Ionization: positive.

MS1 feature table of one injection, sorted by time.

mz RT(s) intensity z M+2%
241.883 463 1.8e1 - -
143.953 463 1.0e1 - -
239.065 463 2.0e1 - -
483.243 464 5.0e1 - -
154.996 464 3.4e1 - -
130.970 464 4.5e1 - -
186.958 464 3.9e1 - -
115.965 464 2.0e1 - -
119.086 464 1.9e1 - -
267.104 464 1.2e1 - -
142.960 464 1.0e1 - -
111.523 465 1.3e1 - -
114.969 465 1.1e1 - -
100.507 466 1.7e1 - -
241.887 466 2.4e1 - -
112.960 466 2.1e1 - -
140.998 466 1.3e1 - -
113.018 466 8.1e0 - -
158.005 467 1.8e1 - -
145.934 467 9.4e0 - -
145.938 468 2.2e1 - -
186.955 468 5.2e1 - -
182.988 468 2.8e1 - -
223.990 468 1.2e1 - -
185.980 468 1.1e1 - -
111.982 470 2.9e1 - -
115.966 470 2.6e1 - -
171.991 470 1.8e1 - -
182.982 471 3.6e1 - -
258.887 471 1.5e1 - -
159.965 471 1.9e1 - -
201.009 472 2.1e1 - -
303.888 472 1.3e1 - -
142.968 472 1.2e1 - -
139.959 473 1.0e1 - -
140.996 473 9.0e0 - -
531.294 474 4.5e1 - -
505.290 474 1.5e1 - -
169.979 474 1.5e1 - -
145.922 474 9.4e0 - -
126.963 475 9.1e0 - -
639.239 475 4.3e1 - -
636.226 475 1.6e1 - -
113.015 475 8.1e0 - -
301.252 476 4.8e1 - -
682.268 476 1.2e1 - -
154.994 476 3.3e1 - -
258.880 478 1.6e1 - -
273.218 478 1.0e1 - -
110.018 478 3.3e1 - -
241.888 478 2.2e1 - -
140.996 478 9.1e0 - -
112.961 479 1.6e1 - -
303.882 479 1.2e1 - -
638.234 479 4.7e1 - -
639.252 479 3.2e1 - -
112.515 479 1.2e1 - -
100.013 480 8.1e0 - -
513.296 480 1.4e1 - -
531.300 481 3.7e1 - -
165.987 482 8.1e0 - -
311.118 482 7.9e0 - -
143.964 483 1.0e1 - -
182.985 484 2.5e1 - -
201.009 484 2.2e1 - -
169.974 485 2.2e1 - -
145.931 485 1.7e1 - -
111.522 486 1.9e1 - -
184.984 486 1.8e1 - -
158.004 487 1.9e1 - -
139.020 488 8.1e0 - -
111.982 488 2.9e1 - -
131.974 489 1.1e1 - -
137.982 489 1.0e1 - -
154.997 489 3.5e1 - -
112.958 489 1.8e1 - -
258.875 489 1.1e1 - -
114.974 491 8.3e0 - -
184.984 492 1.7e1 - -
111.519 493 1.6e1 - -
113.011 493 1.0e1 - -
182.983 494 2.5e1 - -
140.999 494 8.7e0 - -
143.963 496 1.7e1 - -
139.986 496 2.6e1 - -
229.195 498 9.1e0 - -
115.969 499 2.1e1 - -
113.018 499 1.1e1 - -
112.963 499 1.8e1 - -
158.004 499 1.7e1 - -
112.520 500 9.6e0 - -
142.972 500 1.5e1 - -
112.018 501 5.2e1 - -
159.965 501 1.9e1 - -
171.992 501 1.6e1 - -
111.521 501 1.6e1 - -
159.970 501 1.5e1 - -
126.965 503 1.1e1 - -
176.982 503 1.1e1 - -
169.980 504 2.1e1 - -
143.957 505 2.5e1 - -
201.010 505 2.0e1 - -
142.963 506 1.0e1 - -
149.953 506 8.7e0 - -
146.978 506 7.9e0 - -
102.093 507 2.0e1 - -
182.988 507 2.0e1 - -
102.088 507 2.0e1 - -
115.968 508 2.7e1 - -
113.015 508 1.2e1 - -
137.986 508 9.8e0 - -
112.517 510 1.3e1 - -
117.960 510 1.3e1 - -
185.986 510 1.5e1 - -
110.018 511 3.3e1 - -
139.990 511 2.2e1 - -
112.956 512 2.2e1 - -
169.979 512 1.9e1 - -
100.010 512 1.0e1 - -
110.520 512 8.1e0 - -
158.006 513 1.5e1 - -
153.978 513 8.1e0 - -
236.946 513 9.1e0 - -
102.092 514 1.9e1 - -
130.011 514 8.1e0 - -
111.520 515 1.7e1 - -
111.518 515 1.5e1 - -
115.963 516 2.6e1 - -
182.984 517 3.0e1 - -
117.938 517 8.1e0 - -
111.985 517 2.9e1 - -
114.971 517 1.3e1 - -
265.107 518 1.8e1 - -
113.014 518 1.3e1 - -
201.006 519 2.2e1 - -
126.965 519 8.3e0 - -
112.961 520 1.9e1 - -
112.521 520 1.1e1 - -
111.982 520 2.8e1 - -
185.982 520 1.5e1 - -
169.975 521 1.7e1 - -
258.887 522 1.8e1 - -
140.990 522 1.7e1 - -
111.978 523 1.7e1 - -
158.002 523 1.3e1 - -
100.010 523 1.2e1 - -
159.966 524 1.5e1 - -
110.019 524 3.9e1 - -
241.884 524 2.2e1 - -
184.982 524 1.8e1 - -
117.957 524 1.1e1 - -
126.961 524 8.1e0 - -
145.932 525 1.9e1 - -
143.963 525 2.1e1 - -
142.978 525 1.4e1 - -
201.011 527 2.6e1 - -
111.522 527 1.9e1 - -
112.518 527 1.2e1 - -
147.969 527 8.1e0 - -
111.982 529 3.0e1 - -
171.991 530 1.2e1 - -
100.508 530 3.1e1 - -
258.891 530 1.5e1 - -
158.001 531 1.3e1 - -
112.961 531 1.9e1 - -
182.987 532 2.5e1 - -
139.985 532 2.3e1 - -
112.521 532 1.3e1 - -
243.884 533 1.1e1 - -
143.959 534 2.2e1 - -
140.996 534 1.6e1 - -
156.968 535 1.3e1 - -
275.203 536 1.0e1 - -
126.962 537 8.1e0 - -
169.977 537 1.8e1 - -
111.982 538 2.3e1 - -
154.995 538 3.4e1 - -
184.990 538 2.3e1 - -
142.962 539 9.1e0 - -
100.511 539 2.6e1 - -
102.090 539 2.1e1 - -
114.971 540 8.1e0 - -
139.986 540 3.1e1 - -
201.007 540 2.6e1 - -
156.981 540 1.5e1 - -
117.956 541 1.3e1 - -
419.232 541 3.0e1 - -
100.010 542 1.0e1 - -
243.882 542 9.1e0 - -
466.226 542 5.4e1 - -
467.228 542 3.2e1 - -
100.509 542 2.3e1 - -
159.960 542 1.6e1 - -
267.120 543 4.7e1 - -
115.967 543 2.4e1 - -
475.257 543 2.1e1 - -
790.370 543 1.6e1 - -
425.135 543 2.3e1 - -
121.066 544 5.4e1 - -
140.995 544 9.1e0 - -
